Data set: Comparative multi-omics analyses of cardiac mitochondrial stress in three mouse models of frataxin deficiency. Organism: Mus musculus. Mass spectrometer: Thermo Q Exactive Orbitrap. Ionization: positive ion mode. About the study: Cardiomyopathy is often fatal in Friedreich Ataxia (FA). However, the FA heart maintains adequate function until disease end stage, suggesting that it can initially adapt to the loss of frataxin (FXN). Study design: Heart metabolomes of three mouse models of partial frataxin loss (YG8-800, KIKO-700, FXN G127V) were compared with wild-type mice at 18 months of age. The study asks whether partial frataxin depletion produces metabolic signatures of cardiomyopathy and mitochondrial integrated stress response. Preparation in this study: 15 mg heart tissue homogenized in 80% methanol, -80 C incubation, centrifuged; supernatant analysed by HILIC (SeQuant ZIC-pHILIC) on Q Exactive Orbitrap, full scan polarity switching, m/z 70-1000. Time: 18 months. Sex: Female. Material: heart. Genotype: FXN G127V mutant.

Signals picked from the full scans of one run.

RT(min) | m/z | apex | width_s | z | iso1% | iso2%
5.53 | 215.223 | 7.3e4 | 32 | - | - | -
5.53 | 227.223 | 5.9e4 | 23 | - | - | -
5.53 | 136.069 | 4.2e4 | 13 | - | - | -
5.53 | 200.144 | 4.2e4 | 18 | - | - | -
5.53 | 112.087 | 4.1e4 | 36 | - | - | -
5.53 | 327.008 | 3.3e4 | 33 | - | - | -
5.53 | 290.063 | 3.1e4 | 9 | - | - | -
5.53 | 429.002 | 3.0e4 | 9 | - | - | -
5.53 | 179.081 | 2.6e4 | 13 | - | - | -
5.55 | 176.140 | 1.6e5 | 24 | - | - | -
5.55 | 136.067 | 1.1e5 | 10 | - | - | -
5.55 | 290.195 | 5.7e4 | 10 | - | - | -
5.55 | 300.192 | 4.5e4 | 24 | - | - | -
5.55 | 685.203 | 4.2e4 | 10 | - | - | -
5.55 | 207.124 | 4.1e4 | 45 | - | - | -
5.55 | 74.071 | 3.1e4 | 32 | - | - | -
5.55 | 308.279 | 3.0e4 | 21 | - | - | -
5.55 | 234.041 | 3.0e4 | 13 | - | - | -
5.55 | 120.081 | 2.6e4 | 38 | - | - | -
5.55 | 449.079 | 2.5e4 | 6 | - | - | -
5.59 | 166.086 | 1.2e5 | 46 | - | - | -
5.59 | 253.128 | 7.9e4 | 17 | - | - | -
5.59 | 263.032 | 2.7e4 | 9 | - | - | -
5.61 | 270.155 | 1.1e5 | 15 | - | - | -
5.61 | 196.097 | 7.8e4 | 17 | - | - | -
5.61 | 117.114 | 3.2e4 | 14 | - | - | -
5.63 | 275.110 | 1.4e5 | 15 | - | - | -
5.63 | 252.108 | 1.2e5 | 15 | - | - | -
5.63 | 113.071 | 8.8e4 | 33 | - | - | -
5.63 | 158.081 | 5.3e4 | 44 | - | - | -
5.63 | 201.087 | 3.9e4 | 20 | - | - | -
5.63 | 157.058 | 3.0e4 | 8 | - | - | -
5.66 | 298.186 | 1.0e5 | 14 | - | - | -
5.66 | 114.061 | 7.1e4 | 12 | - | - | -
5.66 | 153.090 | 2.6e4 | 19 | - | - | -
5.68 | 162.076 | 4.1e4 | 24 | - | - | -
5.68 | 173.092 | 4.0e4 | 21 | - | - | -
5.68 | 157.109 | 2.7e4 | 36 | - | - | -
5.70 | 128.954 | 1.4e5 | 38 | - | - | -
5.70 | 136.112 | 7.8e4 | 64 | - | - | -
5.70 | 192.138 | 3.2e4 | 42 | - | - | -
5.70 | 217.107 | 2.9e4 | 18 | - | - | -
5.70 | 197.961 | 2.5e4 | 22 | - | - | -
5.72 | 274.165 | 1.1e5 | 14 | - | - | -
5.72 | 188.128 | 7.0e4 | 16 | - | - | -
5.72 | 134.097 | 4.8e4 | 16 | - | - | -
5.72 | 314.092 | 4.5e4 | 19 | - | - | -
5.72 | 329.006 | 4.0e4 | 44 | - | - | -
5.72 | 114.073 | 3.2e4 | 20 | - | - | -
5.74 | 180.102 | 3.4e5 | 14 | 1 | 11 | -
5.74 | 114.062 | 1.4e5 | 7 | - | - | -
5.74 | 326.207 | 9.5e4 | 43 | - | - | -
5.74 | 170.118 | 7.1e4 | 16 | - | - | -
5.74 | 114.072 | 6.0e4 | 16 | - | - | -
5.74 | 209.052 | 4.8e4 | 27 | - | - | -
5.77 | 115.063 | 2.7e5 | 17 | - | - | -
5.77 | 152.022 | 1.4e5 | 18 | - | - | -
5.77 | 173.123 | 6.7e4 | 20 | - | - | -
5.77 | 86.071 | 4.5e4 | 18 | - | - | -
5.77 | 238.987 | 3.5e4 | 29 | - | - | -
5.77 | 252.160 | 2.7e4 | 27 | - | - | -
5.79 | 249.107 | 1.1e5 | 13 | - | - | -
5.79 | 253.061 | 5.6e4 | 14 | - | - | -
5.79 | 228.123 | 4.5e4 | 16 | - | - | -
5.79 | 271.093 | 2.7e4 | 12 | - | - | -
5.79 | 107.070 | 2.6e4 | 43 | - | - | -
5.81 | 148.043 | 6.3e4 | 13 | - | - | -
5.81 | 184.003 | 4.3e4 | 44 | - | - | -
5.81 | 236.132 | 2.5e4 | 8 | - | - | -
5.83 | 177.075 | 1.2e5 | 16 | - | - | -
5.83 | 196.064 | 1.1e5 | 18 | - | - | -
5.83 | 130.123 | 4.1e4 | 32 | - | - | -
5.85 | 192.102 | 1.2e5 | 28 | - | - | -
5.85 | 262.982 | 1.0e5 | 26 | - | - | -
5.85 | 166.073 | 6.7e4 | 17 | - | - | -
5.85 | 198.011 | 5.6e4 | 29 | - | - | -
5.85 | 266.006 | 2.9e4 | 23 | - | - | -
5.85 | 217.107 | 2.7e4 | 31 | - | - | -
5.87 | 225.030 | 1.2e5 | 43 | - | - | -
5.87 | 254.997 | 3.0e4 | 25 | - | - | -
5.87 | 123.092 | 2.5e4 | 26 | - | - | -
5.90 | 175.144 | 2.1e5 | 14 | - | - | -
5.90 | 247.004 | 9.4e4 | 30 | 1 | 16 | -
5.90 | 223.009 | 3.5e4 | 36 | - | - | -
5.90 | 238.937 | 2.6e4 | 21 | - | - | -
5.92 | 207.081 | 5.5e4 | 35 | - | - | -
5.92 | 182.081 | 4.0e4 | 34 | - | - | -
5.92 | 233.197 | 3.9e4 | 12 | - | - | -
5.92 | 304.008 | 3.2e4 | 31 | - | - | -
5.92 | 220.971 | 2.7e4 | 20 | - | - | -
5.92 | 106.086 | 2.7e4 | 34 | - | - | -
5.94 | 206.028 | 1.2e5 | 46 | - | - | -
5.94 | 193.002 | 4.9e4 | 40 | - | - | -
5.94 | 197.009 | 3.4e4 | 40 | - | - | -
5.94 | 83.063 | 3.1e4 | 8 | - | - | -
5.94 | 207.018 | 2.8e4 | 72 | - | - | -
5.96 | 98.060 | 2.6e4 | 53 | - | - | -
5.98 | 208.097 | 8.7e4 | 17 | - | - | -
5.98 | 85.028 | 5.1e4 | 14 | - | - | -
5.98 | 235.129 | 4.3e4 | 18 | - | - | -
5.98 | 366.214 | 4.3e4 | 14 | - | - | -
5.98 | 179.995 | 4.2e4 | 31 | - | - | -
5.98 | 212.075 | 3.9e4 | 13 | - | - | -
5.98 | 106.046 | 2.6e4 | 31 | - | - | -
5.98 | 373.322 | 2.5e4 | 36 | - | - | -
6.00 | 240.121 | 2.7e5 | 13 | 1 | 10 | -
6.00 | 158.111 | 4.7e4 | 9 | - | - | -
6.00 | 146.112 | 4.1e4 | 15 | - | - | -
6.00 | 248.164 | 3.9e4 | 66 | - | - | -
6.03 | 270.170 | 1.4e5 | 15 | 1 | 14 | -
6.03 | 219.137 | 1.2e5 | 13 | - | - | -
6.03 | 170.097 | 7.3e4 | 27 | - | - | -
6.03 | 208.081 | 3.1e4 | 17 | - | - | -
6.03 | 122.060 | 2.6e4 | 105 | - | - | -
6.05 | 140.002 | 3.1e5 | 67 | - | - | -
6.05 | 218.150 | 2.0e5 | 13 | - | - | -
6.05 | 289.041 | 1.6e5 | 15 | - | - | -
6.05 | 218.125 | 8.0e4 | 13 | - | - | -
6.05 | 186.099 | 6.0e4 | 13 | - | - | -
6.05 | 390.076 | 4.6e4 | 15 | - | - | -
6.05 | 316.187 | 4.4e4 | 24 | - | - | -
6.05 | 593.119 | 3.5e4 | 8 | - | - | -
6.05 | 447.030 | 3.4e4 | 19 | - | - | -
6.05 | 188.035 | 3.2e4 | 10 | - | - | -
6.05 | 431.052 | 3.2e4 | 14 | - | - | -
6.05 | 371.069 | 2.8e4 | 10 | - | - | -
6.05 | 126.091 | 2.6e4 | 81 | - | - | -
6.07 | 138.055 | 2.9e5 | 15 | 1 | 7 | -
6.07 | 384.072 | 2.1e5 | 18 | 1 | 17 | -
6.07 | 368.094 | 1.1e5 | 15 | 1 | 21 | -
6.07 | 159.065 | 7.7e4 | 14 | - | - | -
6.07 | 199.108 | 5.1e4 | 17 | - | - | -
6.07 | 612.071 | 4.1e4 | 10 | - | - | -
6.07 | 425.048 | 3.4e4 | 15 | - | - | -
6.07 | 349.050 | 3.3e4 | 13 | - | - | -
6.07 | 585.052 | 3.2e4 | 6 | - | - | -
6.07 | 328.070 | 2.9e4 | 13 | - | - | -
6.07 | 342.239 | 2.9e4 | 14 | - | - | -
6.07 | 275.075 | 2.9e4 | 9 | - | - | -
6.09 | 180.099 | 9.5e4 | 11 | - | - | -
6.09 | 387.046 | 6.7e4 | 17 | - | - | -
6.09 | 568.120 | 5.3e4 | 10 | - | - | -
6.09 | 174.076 | 4.6e4 | 36 | - | - | -
6.09 | 70.065 | 4.3e4 | 9 | - | - | -
6.09 | 87.044 | 4.2e4 | 18 | - | - | -
6.09 | 103.131 | 3.6e4 | 46 | - | - | -
6.09 | 587.114 | 3.4e4 | 13 | - | - | -
6.09 | 118.065 | 3.0e4 | 47 | - | - | -
6.09 | 267.059 | 2.9e4 | 11 | - | - | -
6.09 | 563.070 | 2.6e4 | 8 | - | - | -
6.11 | 325.017 | 1.0e5 | 17 | - | - | -
6.11 | 117.102 | 8.9e4 | 14 | - | - | -
6.11 | 196.108 | 4.8e4 | 15 | - | - | -
6.11 | 406.053 | 4.6e4 | 18 | - | - | -
6.11 | 158.111 | 4.4e4 | 11 | - | - | -
6.11 | 113.035 | 4.2e4 | 24 | - | - | -
6.11 | 771.162 | 3.0e4 | 9 | - | - | -
6.11 | 133.076 | 2.9e4 | 36 | - | - | -
6.11 | 148.122 | 2.7e4 | 13 | - | - | -
6.11 | 220.133 | 2.5e4 | 11 | - | - | -
6.11 | 156.113 | 2.5e4 | 17 | - | - | -
6.11 | 446.286 | 2.5e4 | 9 | - | - | -
6.13 | 327.067 | 1.3e5 | 15 | - | - | -
6.13 | 343.045 | 9.5e4 | 14 | 1 | 26 | -
6.13 | 263.136 | 6.5e4 | 17 | - | - | -
6.13 | 150.091 | 6.2e4 | 33 | - | - | -
6.13 | 386.265 | 6.0e4 | 10 | - | - | -
6.13 | 357.213 | 5.2e4 | 13 | - | - | -
6.13 | 234.133 | 4.2e4 | 24 | - | - | -
6.13 | 242.152 | 3.7e4 | 13 | - | - | -
6.13 | 181.037 | 2.9e4 | 19 | - | - | -
6.13 | 178.086 | 2.5e4 | 19 | - | - | -
6.15 | 190.050 | 5.1e4 | 10 | - | - | -
6.15 | 360.027 | 3.6e4 | 17 | - | - | -
6.15 | 189.124 | 3.1e4 | 13 | - | - | -
6.15 | 140.070 | 2.7e4 | 25 | - | - | -
6.15 | 416.098 | 2.6e4 | 8 | - | - | -
6.17 | 342.155 | 5.8e4 | 13 | - | - | -
6.17 | 229.248 | 4.7e4 | 15 | - | - | -
6.17 | 121.040 | 4.3e4 | 10 | - | - | -
6.17 | 145.097 | 4.0e4 | 58 | - | - | -
6.17 | 125.083 | 3.5e4 | 9 | - | - | -
6.17 | 263.031 | 3.2e4 | 38 | - | - | -
6.17 | 156.066 | 3.2e4 | 11 | - | - | -
6.17 | 211.097 | 3.1e4 | 27 | - | - | -
6.17 | 833.240 | 3.0e4 | 24 | - | - | -
6.17 | 173.129 | 2.5e4 | 32 | - | - | -
6.19 | 229.170 | 2.0e5 | 19 | - | - | -
6.19 | 267.111 | 1.4e5 | 15 | - | - | -
6.19 | 134.060 | 1.2e5 | 18 | - | - | -
6.19 | 229.136 | 1.2e5 | 17 | - | - | -
6.19 | 319.195 | 5.4e4 | 13 | - | - | -
6.19 | 469.302 | 5.0e4 | 9 | - | - | -
6.19 | 162.128 | 4.5e4 | 28 | - | - | -
6.19 | 196.004 | 3.6e4 | 10 | - | - | -
6.19 | 130.061 | 3.5e4 | 41 | - | - | -
6.19 | 479.284 | 3.4e4 | 6 | - | - | -
6.19 | 374.265 | 3.2e4 | 6 | - | - | -
6.19 | 147.092 | 2.8e4 | 9 | - | - | -
6.19 | 213.054 | 2.6e4 | 10 | - | - | -
6.22 | 232.049 | 2.5e5 | 13 | 1 | 11 | -
6.22 | 72.080 | 9.9e4 | 9 | - | - | -
6.22 | 191.023 | 9.3e4 | 14 | - | - | -
6.22 | 197.028 | 5.3e4 | 9 | - | - | -
6.22 | 140.034 | 4.8e4 | 89 | - | - | -
6.22 | 760.221 | 3.5e4 | 88 | - | - | -
6.22 | 218.069 | 3.2e4 | 11 | - | - | -
6.22 | 292.163 | 3.1e4 | 10 | - | - | -
6.22 | 165.048 | 3.0e4 | 9 | - | - | -
6.22 | 202.108 | 2.9e4 | 50 | - | - | -
6.24 | 175.045 | 1.8e5 | 13 | 1 | 8 | -
6.24 | 216.072 | 1.5e5 | 14 | - | - | -
6.24 | 235.023 | 3.4e4 | 6 | - | - | -
6.26 | 318.191 | 3.4e5 | 14 | - | - | -
6.26 | 137.040 | 1.5e5 | 9 | - | - | -
6.26 | 142.086 | 1.3e5 | 17 | - | - | -
6.26 | 70.065 | 1.2e5 | 13 | - | - | -
6.26 | 137.038 | 5.9e4 | 13 | - | - | -
6.26 | 207.081 | 5.7e4 | 8 | - | - | -
6.26 | 368.149 | 5.7e4 | 10 | - | - | -
6.26 | 204.995 | 5.1e4 | 48 | - | - | -
6.26 | 240.109 | 4.0e4 | 17 | - | - | -
6.26 | 352.171 | 3.7e4 | 11 | - | - | -
6.26 | 108.081 | 3.5e4 | 41 | - | - | -
6.28 | 182.104 | 1.3e5 | 19 | - | - | -
6.28 | 204.123 | 1.0e5 | 15 | - | - | -
6.28 | 308.170 | 5.9e4 | 18 | - | - | -
6.28 | 311.084 | 5.6e4 | 6 | - | - | -
6.28 | 159.100 | 4.3e4 | 86 | - | - | -
6.28 | 164.136 | 3.7e4 | 55 | - | - | -
6.30 | 137.040 | 2.3e5 | 10 | - | - | -
6.30 | 286.176 | 6.5e4 | 10 | - | - | -
6.30 | 246.134 | 4.6e4 | 8 | - | - | -
6.30 | 360.195 | 3.5e4 | 10 | - | - | -
6.32 | 178.072 | 3.1e5 | 17 | 1 | 11 | -
6.32 | 137.050 | 1.6e5 | 18 | - | - | -
6.32 | 166.123 | 9.6e4 | 39 | - | - | -
6.32 | 209.102 | 4.6e4 | 14 | - | - | -
6.32 | 183.024 | 2.8e4 | 8 | - | - | -
6.34 | 201.052 | 2.7e4 | 12 | - | - | -
6.34 | 206.992 | 2.5e4 | 14 | - | - | -
6.36 | 154.072 | 1.0e5 | 17 | - | - | -
6.36 | 231.084 | 6.2e4 | 13 | - | - | -
6.36 | 222.037 | 5.5e4 | 14 | - | - | -
6.36 | 119.035 | 4.9e4 | 21 | - | - | -
6.36 | 127.123 | 3.3e4 | 15 | - | - | -
6.36 | 144.138 | 3.1e4 | 47 | - | - | -
6.36 | 138.091 | 2.7e4 | 91 | - | - | -
6.39 | 181.010 | 3.1e5 | 18 | - | - | -
6.39 | 273.084 | 2.7e5 | 13 | 1 | 10 | -
6.39 | 279.069 | 2.0e5 | 14 | 1 | 17 | -
6.39 | 371.053 | 1.5e5 | 12 | - | - | -
6.39 | 260.062 | 1.0e5 | 15 | 1 | 24 | -
6.39 | 279.015 | 7.7e4 | 18 | - | - | -
6.39 | 355.075 | 7.6e4 | 10 | - | - | -
6.39 | 196.064 | 7.3e4 | 13 | - | - | -
6.39 | 374.027 | 7.1e4 | 12 | - | - | -
6.39 | 311.040 | 5.9e4 | 10 | - | - | -
6.39 | 347.008 | 4.5e4 | 13 | - | - | -
6.39 | 319.992 | 3.6e4 | 15 | - | - | -
6.39 | 114.070 | 3.5e4 | 12 | - | - | -
6.39 | 196.984 | 3.4e4 | 12 | - | - | -
6.39 | 153.102 | 3.4e4 | 39 | - | - | -
6.39 | 202.992 | 3.4e4 | 17 | - | - | -
6.39 | 312.028 | 3.2e4 | 12 | - | - | -
6.39 | 396.009 | 3.0e4 | 12 | - | - | -
6.39 | 317.048 | 2.7e4 | 10 | - | - | -
6.41 | 235.014 | 9.9e4 | 15 | - | - | -
6.41 | 181.039 | 8.3e4 | 12 | - | - | -
6.41 | 317.017 | 6.6e4 | 19 | - | - | -
6.41 | 160.062 | 5.2e4 | 18 | - | - | -
6.41 | 282.043 | 4.8e4 | 9 | - | - | -
6.41 | 393.034 | 4.7e4 | 12 | - | - | -
6.41 | 119.060 | 3.9e4 | 32 | - | - | -
6.41 | 218.045 | 3.7e4 | 22 | - | - | -
6.41 | 244.006 | 3.5e4 | 17 | - | - | -
6.41 | 343.198 | 3.1e4 | 12 | - | - | -
6.41 | 255.024 | 2.9e4 | 13 | - | - | -
6.41 | 251.996 | 2.6e4 | 9 | - | - | -
6.41 | 320.041 | 2.5e4 | 12 | - | - | -
6.43 | 295.047 | 2.1e5 | 14 | - | - | -
6.43 | 160.025 | 9.8e4 | 17 | - | - | -
6.43 | 224.039 | 5.7e4 | 8 | - | - | -
6.43 | 121.040 | 4.9e4 | 12 | - | - | -
6.43 | 139.098 | 4.8e4 | 17 | - | - | -
6.43 | 159.035 | 4.5e4 | 14 | - | - | -
6.43 | 200.045 | 4.4e4 | 17 | - | - | -
6.43 | 192.105 | 4.2e4 | 17 | - | - | -
6.43 | 121.072 | 4.2e4 | 14 | - | - | -
6.43 | 114.128 | 4.0e4 | 18 | - | - | -
6.43 | 176.533 | 3.5e4 | 5 | - | - | -
6.43 | 123.092 | 2.9e4 | 31 | - | - | -
6.43 | 96.056 | 2.7e4 | 33 | - | - | -
6.43 | 211.097 | 2.5e4 | 28 | - | - | -
6.43 | 263.095 | 2.5e4 | 13 | - | - | -
6.45 | 195.099 | 2.8e5 | 14 | 1 | 9 | -
6.45 | 210.149 | 1.2e5 | 42 | - | - | -
6.45 | 177.000 | 5.2e4 | 15 | - | - | -
6.45 | 226.084 | 5.0e4 | 23 | - | - | -
6.45 | 190.123 | 3.9e4 | 31 | - | - | -
6.45 | 159.021 | 3.8e4 | 19 | - | - | -
6.45 | 164.107 | 3.5e4 | 30 | - | - | -
6.45 | 272.999 | 3.4e4 | 12 | - | - | -
6.47 | 102.066 | 2.5e5 | 18 | - | - | -
6.47 | 271.002 | 7.2e4 | 15 | - | - | -
6.47 | 83.063 | 3.7e4 | 32 | - | - | -
6.47 | 281.066 | 3.5e4 | 9 | - | - | -
6.47 | 246.087 | 3.4e4 | 17 | - | - | -
6.47 | 157.109 | 3.3e4 | 24 | - | - | -
6.47 | 191.082 | 3.2e4 | 21 | - | - | -
6.47 | 178.036 | 2.8e4 | 18 | - | - | -
6.47 | 301.039 | 2.7e4 | 15 | - | - | -
6.49 | 298.022 | 7.7e4 | 17 | - | - | -
6.49 | 247.064 | 5.2e4 | 18 | - | - | -
6.49 | 140.071 | 3.7e4 | 19 | - | - | -
6.49 | 106.086 | 2.8e4 | 14 | - | - | -
6.51 | 178.086 | 2.2e5 | 16 | 1 | 12 | -
6.51 | 164.067 | 8.8e4 | 50 | - | - | -
6.51 | 165.062 | 5.1e4 | 18 | - | - | -
6.51 | 183.073 | 4.1e4 | 18 | - | - | -
6.51 | 204.027 | 3.0e4 | 17 | - | - | -
6.54 | 219.040 | 2.6e5 | 17 | - | - | -
6.54 | 244.089 | 2.3e5 | 18 | 1 | 14 | -
6.54 | 159.008 | 8.4e4 | 19 | - | - | -
6.54 | 186.054 | 7.6e4 | 23 | - | - | -
6.54 | 217.017 | 7.2e4 | 23 | - | - | -
6.54 | 260.055 | 3.4e4 | 19 | - | - | -
6.54 | 228.058 | 3.2e4 | 18 | - | - | -
6.54 | 189.062 | 3.2e4 | 18 | - | - | -
6.54 | 206.037 | 2.7e4 | 12 | - | - | -
6.54 | 183.085 | 2.5e4 | 12 | - | - | -
6.54 | 222.016 | 2.5e4 | 10 | - | - | -
6.56 | 236.022 | 1.5e5 | 18 | - | - | -
6.56 | 260.067 | 1.4e5 | 16 | - | - | -
6.56 | 244.035 | 1.2e5 | 17 | - | - | -
6.56 | 181.039 | 9.4e4 | 5 | - | - | -
6.56 | 220.045 | 8.7e4 | 22 | - | - | -
6.56 | 144.095 | 5.7e4 | 12 | - | - | -
6.56 | 238.020 | 4.8e4 | 18 | - | - | -
6.56 | 114.070 | 3.4e4 | 18 | - | - | -
6.56 | 202.067 | 2.6e4 | 17 | - | - | -
6.58 | 241.011 | 6.3e4 | 18 | - | - | -
6.58 | 239.051 | 5.8e4 | 18 | - | - | -
6.58 | 250.080 | 5.1e4 | 17 | - | - | -
6.58 | 152.057 | 3.5e4 | 35 | - | - | -
6.58 | 202.079 | 3.3e4 | 13 | - | - | -
6.58 | 140.070 | 3.3e4 | 14 | - | - | -
6.60 | 112.051 | 2.7e5 | 19 | - | - | -
6.60 | 225.034 | 9.0e4 | 18 | - | - | -
6.60 | 207.081 | 5.5e4 | 18 | - | - | -
6.60 | 227.081 | 5.2e4 | 25 | - | - | -
6.60 | 205.040 | 4.5e4 | 21 | - | - | -
6.60 | 300.035 | 3.8e4 | 14 | - | - | -
6.60 | 194.996 | 3.5e4 | 16 | - | - | -
6.60 | 222.043 | 3.4e4 | 19 | - | - | -
6.60 | 257.993 | 3.2e4 | 5 | - | - | -
6.60 | 80.948 | 3.0e4 | 26 | - | - | -
6.60 | 239.030 | 2.5e4 | 6 | - | - | -
6.62 | 182.081 | 2.2e5 | 18 | - | - | -
6.62 | 200.128 | 9.7e4 | 32 | - | - | -
6.62 | 258.025 | 5.3e4 | 19 | - | - | -
6.62 | 265.139 | 5.1e4 | 18 | - | - | -
6.62 | 238.987 | 3.4e4 | 21 | - | - | -
6.62 | 224.979 | 2.8e4 | 21 | - | - | -
6.64 | 228.098 | 8.0e4 | 16 | - | - | -
6.64 | 229.146 | 7.8e4 | 14 | - | - | -
6.64 | 148.060 | 6.2e4 | 13 | - | - | -
6.64 | 175.164 | 4.6e4 | 17 | - | - | -
6.64 | 114.062 | 3.7e4 | 23 | - | - | -
6.64 | 266.006 | 2.9e4 | 14 | - | - | -
6.67 | 120.102 | 9.0e4 | 17 | - | - | -
6.67 | 84.081 | 5.7e4 | 36 | - | - | -
6.67 | 182.058 | 5.0e4 | 10 | - | - | -
6.67 | 329.006 | 4.0e4 | 45 | - | - | -
6.67 | 218.154 | 3.1e4 | 35 | - | - | -
6.67 | 330.091 | 3.0e4 | 6 | - | - | -
6.67 | 163.087 | 2.9e4 | 35 | - | - | -
6.67 | 174.113 | 2.8e4 | 17 | - | - | -
6.69 | 186.099 | 1.8e5 | 13 | - | - | -
6.69 | 100.039 | 5.1e4 | 27 | - | - | -
6.69 | 364.017 | 4.3e4 | 23 | - | - | -
6.69 | 208.133 | 4.2e4 | 32 | - | - | -
6.69 | 322.006 | 3.5e4 | 15 | - | - | -
6.69 | 315.036 | 2.9e4 | 8 | - | - | -
6.69 | 372.250 | 2.6e4 | 9 | - | - | -
6.71 | 162.076 | 3.3e5 | 13 | - | - | -
6.71 | 141.066 | 1.4e5 | 15 | - | - | -
6.71 | 256.097 | 5.4e4 | 10 | - | - | -
6.71 | 229.170 | 4.3e4 | 12 | - | - | -
6.71 | 156.102 | 3.7e4 | 35 | - | - | -
6.71 | 244.112 | 3.2e4 | 9 | - | - | -
6.71 | 216.134 | 3.1e4 | 12 | - | - | -
6.71 | 327.008 | 3.1e4 | 41 | - | - | -
6.71 | 212.076 | 2.8e4 | 6 | - | - | -
6.71 | 833.240 | 2.7e4 | 14 | - | - | -
6.71 | 189.124 | 2.7e4 | 14 | - | - | -
6.71 | 106.046 | 2.6e4 | 23 | - | - | -
6.71 | 172.133 | 2.5e4 | 28 | - | - | -
6.73 | 194.103 | 1.9e5 | 14 | - | - | -
6.73 | 293.055 | 1.4e5 | 13 | - | - | -
